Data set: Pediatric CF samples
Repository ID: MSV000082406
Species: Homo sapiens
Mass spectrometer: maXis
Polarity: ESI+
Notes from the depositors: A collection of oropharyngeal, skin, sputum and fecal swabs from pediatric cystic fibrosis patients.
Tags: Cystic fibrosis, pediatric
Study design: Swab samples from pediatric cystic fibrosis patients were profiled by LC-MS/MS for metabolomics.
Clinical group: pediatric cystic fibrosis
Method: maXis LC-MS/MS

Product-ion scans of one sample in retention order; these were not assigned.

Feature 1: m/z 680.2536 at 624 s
[[365.1335, 100] / [337.1042, 56] / [366.1389, 30] / [338.1084, 9] / [283.2611, 8]]

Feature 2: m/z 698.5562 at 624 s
[[698.5596, 100] / [695.5424, 89] / [696.5408, 88] / [262.2492, 79] / [223.1292, 26] / [115.0715, 23] / [417.2195, 20] / [362.2374, 20] / [280.2528, 19] / [250.2547, 18] / [361.1947, 18] / [629.4441, 18] / [87.0453, 17] / [263.2533, 16] / [500.4724, 15] / [262.2130, 15] / [255.0549, 14] / [417.2737, 14] / [646.3122, 14] / [195.0903, 14] / [99.0711, 13] / [299.1379, 13] / [630.5386, 13] / [140.0792, 13] / [93.0722, 12] / [355.2716, 12] / [415.2032, 12] / [212.1122, 12]]

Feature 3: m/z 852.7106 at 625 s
[[283.2619, 100] / [852.7134, 24] / [133.0854, 20] / [284.2664, 17] / [850.6896, 14] / [849.6904, 11] / [782.5634, 7] / [175.1347, 7] / [347.2537, 6] / [285.2665, 6] / [849.5965, 5] / [303.9843, 5] / [328.2926, 5] / [754.4729, 5] / [163.0728, 5] / [371.3148, 5] / [125.1360, 4] / [157.1261, 4] / [849.2113, 4] / [253.1788, 4] / [350.2818, 4] / [462.2537, 4] / [321.0226, 4] / [165.1262, 4] / [783.5602, 4]]

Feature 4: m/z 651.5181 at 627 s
[[337.1030, 100] / [651.5157, 74] / [649.4933, 20] / [338.1201, 11] / [649.5516, 10] / [355.2765, 8] / [213.1608, 6] / [533.4809, 6] / [111.0903, 5] / [517.4074, 5] / [448.2883, 5] / [439.3709, 5] / [461.3560, 4] / [610.5413, 4] / [633.4851, 4] / [231.1682, 4]]

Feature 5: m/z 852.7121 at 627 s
[[283.2617, 100] / [852.7202, 36] / [284.2673, 25] / [850.6931, 11] / [849.6575, 8] / [850.5289, 7] / [415.3344, 7] / [177.1179, 7] / [413.3798, 6] / [849.5580, 6] / [133.0845, 6] / [201.1622, 6] / [849.7404, 6] / [147.1220, 6] / [183.2104, 6] / [243.1961, 5] / [509.4009, 5] / [566.4280, 5] / [807.9870, 5] / [260.2379, 5] / [239.1469, 5] / [567.4435, 5] / [337.2331, 4] / [299.2386, 4] / [778.5472, 4] / [89.0595, 4] / [171.1078, 4] / [118.1215, 4]]

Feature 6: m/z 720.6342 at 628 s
[[283.2619, 100] / [720.6317, 49] / [233.1726, 31] / [117.0896, 31] / [284.2664, 30] / [175.1326, 28] / [505.3341, 20] / [563.3748, 18] / [157.1209, 15] / [115.0759, 15] / [717.4903, 14] / [621.4213, 14] / [389.2523, 13] / [564.3655, 12] / [679.4617, 11] / [496.3299, 10] / [447.2987, 9] / [186.1248, 8] / [483.3576, 8] / [718.4950, 8] / [407.2979, 8] / [425.3098, 7] / [619.4089, 7] / [309.2221, 7] / [411.3660, 7] / [543.8807, 6] / [331.7239, 6] / [349.2546, 6]]

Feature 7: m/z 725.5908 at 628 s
[[725.5872, 100] / [389.2469, 20] / [723.5751, 19] / [117.0899, 19] / [679.4648, 19] / [621.4226, 18] / [175.1319, 17] / [157.1221, 16] / [447.2915, 14] / [233.1728, 13] / [505.3369, 13] / [186.1236, 12] / [429.2741, 11] / [159.1380, 10] / [244.1641, 10] / [438.2823, 10] / [496.8491, 9] / [195.1481, 9] / [467.3067, 9] / [291.2172, 9] / [563.3797, 8] / [487.3263, 8] / [409.7742, 8] / [409.2729, 8] / [360.2468, 8] / [115.0751, 8] / [603.4099, 8] / [247.8293, 7]]

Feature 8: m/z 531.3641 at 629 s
[[531.3650, 100] / [185.1495, 14] / [192.2026, 8] / [529.4039, 7] / [186.1560, 7] / [149.0901, 7] / [209.0747, 6] / [146.0670, 6] / [495.3831, 6] / [262.1424, 6] / [247.1362, 5] / [369.2711, 5] / [231.2046, 5] / [501.3508, 5] / [203.1784, 5] / [183.0741, 4] / [529.3602, 4] / [183.1351, 4] / [200.1522, 4] / [137.1313, 4] / [311.1990, 4] / [417.2914, 4] / [515.4670, 4]]

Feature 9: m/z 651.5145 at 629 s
[[337.1037, 100] / [651.5090, 79] / [338.1086, 35] / [649.5342, 11] / [137.0960, 10] / [649.4777, 9] / [648.4865, 9] / [264.8488, 6] / [337.1963, 5] / [325.2677, 5] / [223.0852, 5] / [268.1505, 5] / [111.0782, 5] / [307.1927, 4] / [307.2609, 4] / [133.0824, 4] / [585.4545, 4] / [347.2682, 4] / [411.3573, 4] / [299.2861, 4] / [615.3350, 4] / [255.1378, 4]]

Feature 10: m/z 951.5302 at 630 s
[[951.5324, 100] / [949.5447, 17] / [191.1449, 9] / [947.6791, 9] / [149.1323, 8] / [948.7616, 8] / [949.6407, 8] / [949.7323, 7] / [323.2504, 6] / [697.4525, 6] / [288.1128, 6] / [440.1732, 6] / [782.5521, 6] / [726.4503, 6] / [187.1096, 5] / [489.3908, 5] / [553.4392, 5] / [341.3599, 5] / [675.8128, 5] / [177.1196, 5] / [315.2896, 5] / [607.4226, 5] / [217.0184, 5] / [592.3708, 5] / [411.3622, 5] / [521.1990, 5] / [135.0787, 5] / [339.2540, 5]]

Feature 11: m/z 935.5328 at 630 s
[[935.5341, 100] / [413.0321, 18] / [395.0257, 16] / [469.0878, 15] / [525.1587, 12] / [933.6983, 9] / [115.0728, 8] / [933.7493, 8] / [233.1717, 8] / [414.0350, 7] / [291.2161, 7] / [470.0982, 6] / [226.9537, 6] / [655.2992, 6] / [118.0961, 6] / [244.1707, 5] / [447.2901, 5] / [471.1055, 5] / [796.5745, 4] / [526.1581, 4] / [413.0850, 4] / [931.7121, 4] / [349.0226, 4] / [580.9006, 4] / [866.6988, 4] / [601.2559, 4] / [124.0845, 4] / [571.4007, 4]]

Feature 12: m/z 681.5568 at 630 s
[[365.1340, 100] / [337.1034, 61] / [681.5597, 43] / [338.1081, 29] / [366.1331, 26] / [199.1685, 14] / [679.5367, 13] / [367.1406, 8] / [339.1111, 6] / [678.6169, 5] / [201.1647, 5] / [95.0845, 4] / [284.2629, 4] / [370.2561, 4] / [631.5007, 4] / [135.0814, 4] / [133.1034, 4]]

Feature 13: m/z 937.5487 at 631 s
[[937.5500, 100] / [935.5273, 35] / [395.0155, 4] / [413.0401, 4] / [469.0939, 3] / [226.9467, 3] / [525.1619, 3] / [414.0390, 2] / [879.4622, 2] / [933.7562, 2] / [527.1674, 2] / [526.1676, 2] / [656.2966, 2] / [283.2642, 2] / [934.7256, 2] / [935.7791, 2] / [653.3511, 2] / [179.1084, 1]]

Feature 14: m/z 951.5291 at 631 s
[[951.5293, 100] / [949.5510, 28] / [948.7266, 12] / [165.0911, 10] / [421.9575, 7] / [948.6794, 6] / [169.1213, 5] / [323.1497, 5] / [947.7365, 5] / [325.2668, 5] / [293.1955, 5] / [731.4928, 5] / [299.2462, 5] / [639.4149, 5] / [725.8665, 5] / [621.4168, 5] / [611.4313, 5] / [747.5821, 5] / [224.0986, 4] / [926.6628, 4] / [409.0008, 4] / [307.2648, 4] / [283.2625, 4] / [327.2195, 4] / [749.5336, 4] / [328.1431, 4] / [410.0776, 4] / [465.1367, 4]]

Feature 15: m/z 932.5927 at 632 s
[[413.0330, 100] / [395.0251, 69] / [525.1543, 66] / [469.0961, 64] / [411.0182, 53] / [523.1458, 41] / [393.0091, 38] / [467.0791, 38] / [526.1629, 27] / [581.2241, 26] / [470.0969, 26] / [524.1543, 16] / [468.0802, 16] / [394.0058, 14] / [582.2220, 14] / [929.6938, 13] / [579.2073, 12] / [664.3398, 12] / [451.0834, 11] / [169.1234, 11] / [655.2927, 11] / [711.3462, 11] / [359.0840, 11] / [412.0293, 11] / [635.2969, 10] / [657.3054, 10] / [414.0438, 10] / [431.0409, 10]]

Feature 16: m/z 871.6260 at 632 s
[[871.6238, 100] / [175.1343, 87] / [233.1758, 84] / [157.1213, 66] / [215.1456, 55] / [186.1233, 53] / [447.2932, 47] / [868.6471, 45] / [679.4661, 43] / [563.3834, 40] / [291.2186, 40] / [389.2581, 36] / [273.1883, 34] / [302.2072, 32] / [270.7074, 32] / [349.2594, 30] / [621.4115, 28] / [869.6016, 28] / [795.5439, 27] / [869.6474, 27] / [737.4996, 26] / [159.1345, 24] / [853.5912, 24] / [331.2189, 23] / [407.2982, 22] / [708.6455, 22] / [465.3486, 21] / [99.0795, 21]]

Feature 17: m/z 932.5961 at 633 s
[[413.0349, 100] / [395.0215, 65] / [469.0954, 55] / [525.1604, 49] / [523.1456, 32] / [581.2234, 26] / [411.0162, 22] / [467.0846, 21] / [841.4888, 20] / [396.0280, 19] / [655.2927, 18] / [470.0961, 15] / [393.0064, 15] / [526.1669, 13] / [579.2028, 13] / [711.3577, 13] / [414.0392, 12] / [656.3025, 11] / [653.2692, 10] / [169.1224, 10] / [765.3993, 9] / [524.1440, 8] / [929.6547, 7] / [582.2120, 7] / [543.1713, 7] / [842.4852, 6] / [930.7245, 6] / [451.0774, 6]]

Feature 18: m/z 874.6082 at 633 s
[[874.6063, 100] / [871.6315, 52] / [871.1281, 51] / [872.1300, 46] / [175.1306, 32] / [215.1447, 31] / [117.0919, 31] / [505.3347, 26] / [244.1659, 25] / [872.6093, 24] / [795.5407, 20] / [233.1738, 20] / [389.2487, 19] / [737.4986, 18] / [679.4564, 18] / [621.4196, 18] / [447.3000, 17] / [115.0748, 16] / [302.2040, 16] / [273.1855, 16] / [313.2028, 15] / [503.3164, 15] / [157.1207, 14] / [360.2515, 14] / [506.3291, 13] / [390.2529, 13] / [291.2128, 12] / [564.3743, 12]]

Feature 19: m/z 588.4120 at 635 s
[[447.2904, 100] / [307.1848, 74] / [505.3286, 67] / [586.4100, 47] / [564.3759, 39] / [175.1340, 37] / [317.1714, 37] / [467.3060, 37] / [586.4800, 35] / [585.4128, 33] / [313.2018, 30] / [155.1056, 30] / [277.2207, 29] / [371.2338, 29] / [157.1198, 28] / [245.2298, 26] / [301.1487, 25] / [305.1708, 25] / [445.2719, 25] / [117.0891, 23] / [380.2409, 22] / [301.1918, 20] / [429.2973, 20] / [524.3343, 19] / [115.0754, 19] / [247.2448, 19] / [233.1733, 19] / [253.1767, 18]]

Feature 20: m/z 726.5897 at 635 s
[[726.5922, 100] / [438.2841, 43] / [447.2940, 39] / [505.3376, 30] / [679.4587, 28] / [467.8083, 27] / [467.3068, 27] / [389.2481, 26] / [409.7671, 22] / [563.3749, 21] / [506.3415, 18] / [525.3522, 18] / [680.4537, 17] / [409.2646, 17] / [621.4177, 17] / [175.1290, 15] / [233.1720, 15] / [199.1702, 15] / [448.2951, 15] / [554.3644, 14] / [564.3727, 13] / [496.3233, 13] / [438.7897, 13] / [117.0869, 12] / [411.3618, 12] / [611.4033, 11] / [723.5687, 11] / [284.2679, 11]]

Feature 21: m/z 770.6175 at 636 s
[[770.6199, 100] / [337.1030, 15] / [284.2632, 14] / [767.5535, 13] / [411.3668, 12] / [365.1407, 12] / [412.3790, 10] / [632.4273, 10] / [233.1728, 9] / [768.5889, 9] / [278.2436, 8] / [283.2586, 8] / [287.1564, 8] / [561.4044, 7] / [517.4062, 7] / [267.1838, 6] / [182.1165, 6] / [183.0994, 6] / [121.0861, 6] / [640.4869, 6] / [279.1610, 5] / [177.1144, 5] / [286.2603, 5] / [147.1164, 5] / [441.2925, 5] / [273.1896, 5] / [501.2917, 5] / [199.1640, 5]]

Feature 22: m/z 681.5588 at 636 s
[[365.1356, 100] / [337.1026, 53] / [681.5604, 31] / [366.1390, 27] / [199.1670, 9] / [338.1080, 9] / [367.1429, 5] / [678.4739, 4] / [679.4888, 4] / [679.5814, 4]]

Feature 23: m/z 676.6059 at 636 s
[[365.1342, 100] / [283.2607, 71] / [337.1036, 46] / [366.1401, 9] / [673.4634, 7] / [674.6052, 4] / [284.2632, 4]]

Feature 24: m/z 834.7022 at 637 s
[[309.2790, 100] / [310.2820, 22] / [834.7062, 20] / [634.5823, 6] / [832.5933, 6] / [311.3072, 5] / [831.6163, 5] / [371.2341, 4] / [353.3015, 4]]

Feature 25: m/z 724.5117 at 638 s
[[283.2623, 100] / [233.1739, 80] / [117.0916, 73] / [679.4557, 69] / [505.3363, 66] / [175.1335, 65] / [284.2660, 63] / [157.1206, 61] / [447.2929, 57] / [186.1250, 46] / [563.3743, 46] / [244.1645, 45] / [438.2899, 45] / [291.2159, 43] / [621.4158, 41] / [115.0745, 39] / [720.6317, 37] / [409.2656, 37] / [380.7458, 31] / [302.2038, 31] / [273.1836, 29] / [657.4498, 28] / [215.1453, 27] / [427.2951, 25] / [389.2509, 25] / [525.3538, 24] / [722.6298, 23] / [349.2573, 21]]

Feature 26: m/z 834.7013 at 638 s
[[309.2778, 100] / [310.2797, 31] / [834.7021, 16] / [634.5767, 8] / [311.2877, 6] / [635.5681, 6] / [177.1151, 5] / [133.0840, 4]]

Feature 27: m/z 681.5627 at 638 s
[[365.1348, 100] / [337.1033, 48] / [681.5653, 38] / [366.1392, 20] / [199.1693, 9] / [338.1058, 9] / [367.1407, 5] / [678.5159, 5]]

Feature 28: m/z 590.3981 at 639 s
[[590.4017, 100] / [587.5471, 59] / [447.2910, 53] / [307.1843, 45] / [389.2499, 44] / [563.3720, 40] / [233.1722, 35] / [588.5571, 34] / [505.3358, 26] / [587.4285, 25] / [199.1685, 24] / [331.2133, 24] / [409.2643, 24] / [380.2411, 22] / [496.3275, 22] / [313.1950, 16] / [215.1392, 16] / [467.8110, 15] / [279.2284, 15] / [506.3317, 14] / [186.1219, 14] / [467.3061, 14] / [380.7534, 13] / [390.2484, 13] / [351.7268, 13] / [175.1358, 12] / [503.3135, 12] / [466.2998, 12]]

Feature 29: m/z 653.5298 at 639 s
[[337.1041, 100] / [653.5325, 25] / [338.1053, 19] / [651.5179, 13] / [401.2283, 9] / [339.1055, 5] / [361.2417, 5]]

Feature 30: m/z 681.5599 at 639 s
[[365.1349, 100] / [337.1018, 35] / [681.5636, 34] / [366.1365, 24] / [338.1053, 9] / [679.5405, 9] / [367.1383, 8]]

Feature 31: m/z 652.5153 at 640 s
[[337.1036, 100] / [338.1089, 23] / [652.5144, 9] / [650.5610, 5]]

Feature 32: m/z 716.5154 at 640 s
[[283.2588, 100] / [233.1730, 35] / [175.1288, 32] / [291.2170, 30] / [117.0900, 28] / [447.2921, 25] / [563.3820, 20] / [713.5402, 18] / [115.0744, 18] / [215.1659, 14] / [157.1214, 13] / [137.1043, 12] / [425.3028, 12] / [262.1974, 11] / [674.5015, 11] / [714.5115, 11] / [505.3296, 10] / [714.5756, 9] / [506.3356, 8] / [337.1165, 8] / [251.1834, 8] / [279.2282, 8] / [309.2723, 8] / [125.0712, 8] / [255.2319, 8] / [309.2318, 8] / [331.2068, 8] / [465.3355, 8]]

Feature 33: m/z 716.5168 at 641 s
[[283.2620, 100] / [175.1320, 44] / [157.1202, 32] / [233.1758, 31] / [115.0737, 29] / [713.5809, 20] / [367.2759, 19] / [713.5206, 18] / [389.2507, 17] / [714.5384, 16] / [505.3264, 16] / [307.2663, 15] / [117.0913, 15] / [679.4628, 15] / [99.0799, 14] / [425.3048, 14] / [563.3901, 13] / [366.1342, 12] / [621.4134, 11] / [215.1639, 11] / [186.1263, 11] / [255.1538, 11] / [309.2173, 10] / [690.4763, 10] / [465.3564, 10] / [350.2592, 10] / [175.0983, 9] / [302.2056, 9]]

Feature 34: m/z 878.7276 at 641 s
[[309.2783, 100] / [874.6081, 89] / [875.1063, 58] / [875.6084, 40] / [878.7176, 22] / [310.2846, 13] / [874.0959, 11] / [876.1193, 10] / [311.2861, 9] / [133.0852, 8] / [337.3096, 7] / [561.4151, 7] / [101.1256, 7] / [117.0894, 6] / [668.4322, 6] / [875.7134, 6] / [204.1479, 6] / [134.0883, 6] / [193.1102, 6] / [876.7207, 6] / [500.3508, 5] / [95.0828, 5] / [164.9209, 5] / [267.1843, 5] / [245.1510, 5] / [661.5935, 5] / [167.1163, 5] / [637.3741, 5]]

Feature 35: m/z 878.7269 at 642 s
[[309.2765, 100] / [875.1080, 66] / [874.6008, 58] / [310.2797, 37] / [878.7240, 27] / [874.0955, 22] / [875.6061, 17] / [175.1297, 12] / [874.6979, 11] / [519.3713, 7] / [331.2435, 7] / [99.0785, 7] / [875.7024, 6] / [158.9683, 6] / [317.2050, 6] / [809.5828, 6] / [226.9448, 6] / [395.3567, 5] / [803.6413, 5] / [175.1085, 5] / [440.9603, 5] / [561.4166, 5] / [876.2087, 5] / [213.1056, 5] / [294.1789, 5] / [562.4129, 5] / [876.6771, 5] / [509.3963, 5]]

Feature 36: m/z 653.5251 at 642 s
[[337.1033, 100] / [653.5311, 19] / [338.1092, 15] / [651.5273, 8] / [401.2241, 5]]

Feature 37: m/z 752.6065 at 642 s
[[752.6090, 100] / [311.2922, 35] / [749.5983, 17] / [750.5736, 13] / [337.0982, 12] / [749.5189, 11] / [619.4164, 10] / [197.1138, 10] / [423.3575, 9] / [749.6569, 9] / [312.3007, 9] / [133.0889, 9] / [629.4024, 8] / [750.6531, 8] / [479.3595, 8] / [750.9996, 8] / [262.2496, 7] / [107.0819, 7] / [227.1275, 7] / [233.1806, 7] / [354.2307, 7] / [395.2667, 7] / [748.5996, 7] / [149.0602, 7] / [267.1661, 6] / [291.1538, 6] / [310.1671, 6] / [275.0858, 6]]

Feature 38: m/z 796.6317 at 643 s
[[796.6350, 100] / [311.2868, 51] / [183.0947, 18] / [124.0847, 16] / [397.2656, 15] / [661.5372, 15] / [792.5513, 13] / [553.4713, 12] / [239.1544, 11] / [310.2726, 11] / [600.5663, 11] / [513.3237, 11] / [451.3342, 11] / [365.1494, 11] / [349.1940, 10] / [485.2787, 10] / [793.6712, 10] / [725.8297, 10] / [310.1744, 10] / [351.2141, 10] / [589.4409, 10] / [638.5239, 10] / [107.0829, 9] / [794.6126, 9] / [87.0411, 9] / [150.0598, 9] / [388.1393, 9] / [189.1279, 9]]

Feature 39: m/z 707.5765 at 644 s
[[365.1326, 100] / [707.5753, 77] / [311.2928, 48] / [366.1434, 30] / [310.2828, 15] / [267.1587, 12] / [312.2952, 11] / [705.5154, 11] / [704.5308, 7] / [243.0948, 7] / [149.0945, 6] / [215.1276, 6] / [420.2418, 6] / [270.1559, 5] / [313.2956, 5] / [367.1396, 5] / [87.0474, 5] / [123.0411, 5] / [379.2368, 5] / [438.2811, 5] / [703.4077, 4] / [100.1065, 4] / [221.0620, 4] / [233.1536, 4]]

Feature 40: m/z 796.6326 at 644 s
[[796.6327, 100] / [311.2949, 44] / [794.6313, 13] / [793.6097, 11] / [794.5917, 10] / [792.6796, 10] / [593.4663, 9] / [515.2574, 8] / [353.2515, 8] / [111.0790, 8] / [310.2794, 8] / [312.3008, 8] / [113.0580, 7] / [323.1584, 7] / [262.2392, 7] / [436.3199, 6] / [585.3624, 6] / [85.0726, 6] / [486.3426, 6] / [161.1186, 6] / [182.1861, 6] / [240.1312, 6] / [135.1163, 6] / [629.4653, 6] / [794.4728, 6] / [95.0872, 6] / [313.3069, 6] / [412.1515, 6]]

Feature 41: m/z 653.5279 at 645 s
[[337.1039, 100] / [338.1078, 30] / [653.5294, 22] / [411.3611, 14] / [651.5154, 7] / [401.2340, 7] / [339.1122, 6]]

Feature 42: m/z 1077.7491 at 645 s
[[1074.7738, 100] / [1077.7484, 78] / [1075.2758, 64] / [1074.2640, 42] / [1075.7759, 40] / [159.1358, 20] / [331.2238, 19] / [157.1189, 16] / [115.0762, 16] / [854.5785, 15] / [853.6068, 14] / [291.2150, 14] / [505.3424, 14] / [117.0940, 14] / [175.1350, 13] / [737.5143, 12] / [534.3632, 11] / [534.8716, 11] / [795.5444, 10] / [1027.7369, 10] / [264.1794, 10] / [186.1243, 9] / [679.4458, 9] / [911.6609, 9] / [407.2956, 9] / [244.1517, 9] / [322.2219, 9] / [1072.7823, 9]]

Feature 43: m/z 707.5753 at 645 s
[[365.1334, 100] / [707.5757, 69] / [366.1376, 19] / [311.2914, 17] / [312.2953, 9] / [705.5153, 7] / [705.5658, 6] / [367.1351, 5] / [704.5566, 5] / [309.2821, 5] / [704.5069, 5] / [125.1296, 5] / [233.1770, 4]]

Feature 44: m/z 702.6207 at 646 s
[[309.2776, 100] / [311.2955, 29] / [310.2812, 15] / [417.2249, 13] / [387.2521, 13] / [365.1373, 13] / [699.5478, 12] / [261.1442, 9] / [700.5508, 8] / [255.2304, 7] / [700.4736, 6] / [407.3394, 6] / [312.2934, 6] / [419.2983, 6] / [310.2462, 5] / [388.2471, 5] / [699.4551, 5] / [163.0740, 5] / [233.0724, 5] / [239.1435, 4] / [310.3751, 4]]

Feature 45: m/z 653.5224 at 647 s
[[337.1024, 100] / [338.1056, 26] / [411.3598, 15] / [651.5112, 6] / [339.1144, 4]]

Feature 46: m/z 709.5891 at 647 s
[[365.1341, 100] / [707.5811, 58] / [709.5917, 40] / [366.1370, 32] / [371.3305, 5] / [706.5091, 4] / [367.1480, 4] / [411.3626, 4] / [233.1653, 4]]

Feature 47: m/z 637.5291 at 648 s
[[637.5325, 100] / [199.1687, 38] / [635.5079, 33] / [327.2288, 20] / [635.4475, 18] / [634.4598, 14] / [163.0736, 12] / [337.1098, 11] / [159.1138, 11] / [319.2323, 10] / [580.4743, 10] / [441.3036, 10] / [247.1267, 9] / [311.1985, 9] / [243.1142, 9] / [293.1755, 9] / [135.1151, 8] / [423.3664, 8] / [601.4417, 8] / [166.0670, 8] / [411.3478, 8] / [635.5931, 8] / [129.1069, 8] / [241.2218, 7] / [427.3583, 7] / [571.4089, 7] / [563.4260, 7] / [585.5057, 7]]

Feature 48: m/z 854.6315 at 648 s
[[854.6295, 100] / [283.2617, 66] / [284.2685, 29] / [307.2580, 25] / [852.7349, 21] / [851.6445, 15] / [850.6912, 13] / [395.3641, 12] / [269.2094, 11] / [309.2824, 11] / [245.2313, 10] / [107.0832, 10] / [795.6277, 10] / [445.2689, 10] / [308.2690, 9] / [337.2283, 9] / [227.2384, 9] / [365.1951, 9] / [515.3849, 9] / [525.3762, 9] / [366.1436, 9] / [183.2105, 9] / [341.2797, 9] / [462.3767, 8] / [113.1339, 8] / [115.0754, 8] / [233.0188, 8] / [295.1965, 8]]

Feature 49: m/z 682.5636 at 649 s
[[365.1346, 100] / [682.5638, 58] / [366.1364, 50] / [337.1026, 29] / [338.1067, 20] / [401.2353, 14] / [679.5508, 12] / [679.4875, 6] / [199.1725, 6] / [284.2644, 5] / [195.1009, 5] / [369.2344, 5] / [615.4464, 5] / [119.0845, 4] / [207.1373, 4] / [444.3591, 4] / [429.2570, 4]]

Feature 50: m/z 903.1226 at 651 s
[[903.1165, 100] / [900.6429, 82] / [900.1468, 59] / [901.1470, 54] / [764.5654, 44] / [899.6768, 33] / [175.1314, 27] / [291.2072, 26] / [621.4134, 20] / [737.4989, 20] / [900.7051, 20] / [563.3732, 18] / [389.2538, 18] / [853.5779, 17] / [215.1411, 16] / [157.1160, 15] / [899.6169, 15] / [365.1266, 14] / [679.4482, 13] / [899.7491, 13] / [273.1852, 13] / [735.5035, 12] / [115.0743, 12] / [338.1209, 12] / [505.3278, 12] / [738.5106, 11] / [765.5404, 11] / [795.5582, 10]]

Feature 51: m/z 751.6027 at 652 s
[[751.6048, 100] / [311.2910, 31] / [310.2831, 21] / [309.2764, 12] / [749.6057, 12] / [312.2954, 10] / [749.5250, 8] / [748.5638, 5] / [748.6606, 5] / [497.3565, 4] / [683.4579, 4] / [465.3455, 4] / [269.1665, 4] / [441.3339, 4] / [411.3596, 4] / [337.1245, 4] / [367.3524, 4] / [303.1636, 3] / [350.2722, 3] / [311.3259, 3] / [313.2934, 3] / [341.2460, 3] / [365.1511, 3] / [481.2489, 3] / [239.2376, 3] / [251.1454, 3] / [253.2461, 3] / [469.3027, 3]]
